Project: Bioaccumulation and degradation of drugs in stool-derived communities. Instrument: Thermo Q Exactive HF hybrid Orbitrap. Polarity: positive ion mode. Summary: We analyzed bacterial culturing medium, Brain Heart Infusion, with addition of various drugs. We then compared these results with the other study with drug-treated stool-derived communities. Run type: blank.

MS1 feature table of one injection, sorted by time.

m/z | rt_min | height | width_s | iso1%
133.0609 | 0.52 | 1.3e5 | 12 | -
204.9916 | 0.52 | 1.3e5 | 3 | -
70.0656 | 0.53 | 4.1e5 | 22 | -
185.9833 | 0.53 | 2.8e5 | 16 | -
120.0257 | 0.53 | 2.4e5 | 5 | -
359.9464 | 0.53 | 1.8e5 | 2 | -
163.9905 | 0.53 | 1.7e5 | 9 | -
309.8951 | 0.53 | 1.5e5 | 9 | -
140.9912 | 0.53 | 1.5e5 | 14 | -
126.1366 | 0.53 | 1.2e5 | 9 | -
143.9625 | 0.53 | 1.2e5 | 23 | -
325.0484 | 0.54 | 6.2e5 | 2 | -
212.0369 | 0.54 | 4.3e5 | 2 | -
341.9238 | 0.54 | 4.1e5 | 20 | -
292.1390 | 0.54 | 3.0e5 | 5 | -
429.9517 | 0.54 | 3.0e5 | 3 | -
236.1493 | 0.54 | 2.8e5 | 6 | -
501.8817 | 0.54 | 2.6e5 | 2 | -
182.9708 | 0.54 | 2.6e5 | 6 | -
182.0222 | 0.54 | 2.6e5 | 16 | -
197.9849 | 0.54 | 2.4e5 | 2 | -
401.9569 | 0.54 | 2.3e5 | 4 | -
284.0216 | 0.54 | 2.3e5 | 3 | -
125.0823 | 0.54 | 2.2e5 | 10 | -
111.9847 | 0.54 | 1.9e5 | 9 | -
310.2225 | 0.54 | 1.8e5 | 2 | -
239.0113 | 0.54 | 1.8e5 | 2 | -
261.0057 | 0.54 | 1.6e5 | 2 | -
280.1755 | 0.54 | 1.6e5 | 4 | -
153.0109 | 0.54 | 1.5e5 | 5 | -
277.1648 | 0.54 | 1.4e5 | 3 | -
111.5213 | 0.54 | 1.4e5 | 8 | -
681.4829 | 0.54 | 1.2e5 | 4 | -
172.0055 | 0.54 | 6.9e5 | 2 | -
145.9545 | 0.54 | 4.0e5 | 12 | -
99.5126 | 0.54 | 3.6e5 | 5 | -
300.2017 | 0.54 | 2.8e5 | 9 | -
125.9724 | 0.54 | 2.6e5 | 9 | -
143.0815 | 0.54 | 2.2e5 | 4 | -
182.9991 | 0.54 | 2.2e5 | 19 | -
233.1384 | 0.54 | 1.9e5 | 4 | -
116.0820 | 0.54 | 1.9e5 | 5 | -
311.1849 | 0.54 | 1.9e5 | 3 | -
292.2118 | 0.54 | 1.9e5 | 5 | -
169.1223 | 0.54 | 1.8e5 | 3 | -
98.9619 | 0.54 | 1.6e5 | 15 | -
336.1655 | 0.54 | 1.6e5 | 3 | -
271.0942 | 0.54 | 1.4e5 | 5 | -
190.1186 | 0.55 | 6.2e5 | 4 | -
239.1489 | 0.55 | 2.7e5 | 8 | -
270.0423 | 0.55 | 2.4e5 | 2 | -
196.0480 | 0.55 | 2.3e5 | 13 | -
90.5074 | 0.55 | 1.8e5 | 5 | -
287.8983 | 0.55 | 1.2e5 | 3 | -
212.1005 | 0.56 | 3.2e5 | 2 | -
344.2281 | 0.56 | 1.9e5 | 3 | -
110.5187 | 0.56 | 1.5e5 | 26 | -
108.5178 | 0.56 | 1.3e5 | 10 | -
155.1179 | 0.56 | 1.1e5 | 2 | -
183.0288 | 0.56 | 3.2e5 | 8 | -
354.9321 | 0.56 | 2.9e5 | 18 | -
566.5696 | 0.56 | 1.8e5 | 4 | -
170.1176 | 0.56 | 1.8e5 | 3 | -
318.2274 | 0.56 | 1.5e5 | 2 | -
142.9560 | 0.56 | 9.6e4 | 5 | -
180.0219 | 0.57 | 2.8e5 | 27 | -
304.8917 | 0.57 | 1.6e5 | 17 | -
330.9306 | 0.57 | 1.2e5 | 9 | -
82.2280 | 0.57 | 1.1e5 | 11 | -
157.0352 | 0.58 | 7.3e5 | 3 | -
196.9567 | 0.58 | 4.3e5 | 4 | -
258.1467 | 0.58 | 4.0e5 | 9 | -
365.9027 | 0.58 | 3.8e5 | 4 | -
124.0395 | 0.58 | 2.2e5 | 9 | -
120.0479 | 0.58 | 2.1e5 | 4 | -
158.9723 | 0.58 | 2.1e5 | 14 | -
314.8497 | 0.58 | 1.9e5 | 11 | -
113.0712 | 0.58 | 1.5e5 | 11 | -
203.0913 | 0.58 | 1.4e5 | 2 | -
201.9983 | 0.58 | 1.4e5 | 4 | -
189.1234 | 0.58 | 1.4e5 | 12 | -
159.0307 | 0.58 | 1.3e5 | 3 | -
318.9078 | 0.58 | 1.2e5 | 12 | -
95.0495 | 0.58 | 1.1e5 | 4 | -
328.8924 | 0.58 | 9.5e4 | 6 | -
80.0210 | 0.58 | 4.2e5 | 4 | -
175.9828 | 0.58 | 2.5e5 | 4 | -
77.9993 | 0.58 | 2.4e5 | 11 | -
264.8731 | 0.58 | 1.7e5 | 18 | -
398.0941 | 0.58 | 1.6e5 | 7 | -
190.9784 | 0.58 | 1.6e5 | 12 | -
372.9779 | 0.58 | 1.4e5 | 10 | -
400.8217 | 0.58 | 1.1e5 | 6 | -
82.2292 | 0.58 | 1.0e5 | 10 | -
324.8762 | 0.59 | 2.1e5 | 3 | -
63.9983 | 0.59 | 2.0e5 | 5 | -
256.1755 | 0.59 | 1.7e5 | 7 | -
155.9937 | 0.59 | 1.7e5 | 15 | -
134.9563 | 0.59 | 1.7e5 | 3 | -
507.7496 | 0.59 | 1.6e5 | 10 | -
395.7956 | 0.59 | 1.1e5 | 10 | -
256.0267 | 0.60 | 4.3e5 | 2 | -
345.9308 | 0.60 | 2.5e5 | 3 | -
217.9772 | 0.60 | 2.5e5 | 4 | -
300.9206 | 0.60 | 2.4e5 | 13 | -
409.8202 | 0.60 | 2.4e5 | 12 | -
107.5176 | 0.60 | 2.1e5 | 9 | -
259.1390 | 0.60 | 1.9e5 | 4 | -
464.7225 | 0.61 | 2.2e5 | 7 | -
111.5216 | 0.61 | 1.4e5 | 9 | -
304.9022 | 0.61 | 1.2e5 | 11 | -
115.9796 | 0.61 | 1.0e5 | 9 | -
192.1018 | 0.61 | 7.4e4 | 4 | -
136.1121 | 0.61 | 5.0e5 | 3 | -
264.1442 | 0.61 | 3.4e5 | 6 | -
79.0086 | 0.61 | 3.4e5 | 5 | -
98.0139 | 0.61 | 1.9e5 | 14 | -
214.0316 | 0.61 | 1.1e5 | 7 | -
83.0859 | 0.61 | 1.0e5 | 2 | -
187.9809 | 0.61 | 1.0e5 | 3 | -
118.9430 | 0.61 | 9.8e4 | 7 | -
114.9673 | 0.61 | 9.6e4 | 11 | -
99.0140 | 0.62 | 3.0e5 | 2 | -
333.1919 | 0.62 | 2.9e5 | 9 | -
108.0810 | 0.62 | 2.2e5 | 5 | -
124.0759 | 0.62 | 2.1e5 | 6 | -
182.2936 | 0.62 | 1.4e5 | 17 | -
277.8603 | 0.62 | 1.0e5 | 9 | -
182.9761 | 0.63 | 5.3e5 | 21 | -
355.8763 | 0.63 | 4.6e5 | 17 | -
170.9852 | 0.63 | 2.1e5 | 22 | -
196.1591 | 0.63 | 1.5e5 | 2 | -
204.9914 | 0.63 | 1.4e5 | 10 | -
366.7979 | 0.63 | 1.4e5 | 13 | -
73.0846 | 0.63 | 1.2e5 | 7 | -
120.0558 | 0.63 | 1.1e5 | 7 | -
163.9649 | 0.63 | 1.0e5 | 10 | -
406.8263 | 0.63 | 9.9e4 | 3 | -
357.8765 | 0.63 | 8.6e4 | 3 | -
151.0965 | 0.63 | 2.7e5 | 13 | -
139.0503 | 0.63 | 1.6e5 | 3 | -
224.9884 | 0.63 | 9.2e4 | 5 | -
145.0142 | 0.63 | 8.1e4 | 12 | -
105.0702 | 0.63 | 7.8e4 | 7 | -
95.0608 | 0.63 | 6.9e4 | 5 | -
183.9846 | 0.64 | 3.4e5 | 7 | -
202.9960 | 0.64 | 2.6e5 | 20 | -
306.9017 | 0.64 | 2.2e5 | 19 | -
137.1074 | 0.64 | 1.1e5 | 9 | -
250.9726 | 0.64 | 1.0e5 | 8 | -
182.9948 | 0.65 | 5.2e5 | 17 | -
318.8867 | 0.65 | 5.1e5 | 19 | -
302.9156 | 0.65 | 3.9e5 | 12 | -
182.9420 | 0.65 | 2.7e5 | 2 | -
437.7961 | 0.65 | 1.5e5 | 10 | -
100.5103 | 0.65 | 1.4e5 | 11 | -
216.0951 | 0.65 | 1.3e5 | 4 | -
96.9722 | 0.65 | 1.4e5 | 23 | -
112.0759 | 0.65 | 1.3e5 | 16 | -
125.0745 | 0.65 | 1.0e5 | 3 | -
460.2695 | 0.65 | 1.0e5 | 2 | -
165.0911 | 0.65 | 9.8e4 | 4 | -
437.8137 | 0.65 | 9.7e4 | 6 | -
219.1574 | 0.65 | 7.9e4 | 3 | -
208.1545 | 0.66 | 1.1e5 | 7 | -
215.0876 | 0.66 | 1.1e5 | 3 | -
203.1262 | 0.66 | 8.7e4 | 7 | -
155.1180 | 0.66 | 8.5e4 | 3 | -
361.8194 | 0.66 | 7.9e4 | 6 | -
199.9754 | 0.67 | 7.5e5 | 6 | -
184.9893 | 0.67 | 2.7e5 | 5 | -
242.0111 | 0.67 | 2.0e5 | 3 | -
388.2541 | 0.67 | 1.3e5 | 2 | -
98.0968 | 0.67 | 1.2e5 | 8 | -
185.1147 | 0.67 | 1.1e5 | 7 | -
196.1192 | 0.67 | 1.0e5 | 11 | -
172.1527 | 0.67 | 9.9e4 | 7 | -
260.1494 | 0.67 | 7.7e4 | 4 | -
295.8708 | 0.67 | 6.2e4 | 3 | -
91.0587 | 0.67 | 1.1e5 | 3 | -
396.9028 | 0.68 | 1.6e5 | 10 | -
403.8293 | 0.68 | 1.1e5 | 4 | -
255.1592 | 0.68 | 8.9e4 | 3 | -
168.1230 | 0.68 | 8.5e4 | 4 | -
101.0712 | 0.68 | 8.2e4 | 7 | -
90.0086 | 0.68 | 7.2e4 | 3 | -
239.1642 | 0.68 | 6.8e4 | 4 | -
182.9700 | 0.69 | 1.7e5 | 7 | -
404.8163 | 0.69 | 1.4e5 | 7 | -
208.1081 | 0.69 | 1.2e5 | 67 | -
77.0394 | 0.70 | 1.3e5 | 3 | -
251.1274 | 0.70 | 9.0e4 | 3 | -
188.1283 | 0.70 | 8.3e4 | 5 | -
117.1024 | 0.70 | 7.0e4 | 5 | -
183.0294 | 0.70 | 2.6e5 | 5 | -
478.8225 | 0.70 | 1.0e5 | 5 | -
141.9897 | 0.70 | 9.7e4 | 22 | -
155.0816 | 0.70 | 9.6e4 | 6 | -
358.2014 | 0.70 | 9.3e4 | 4 | -
201.9758 | 0.70 | 9.2e4 | 5 | -
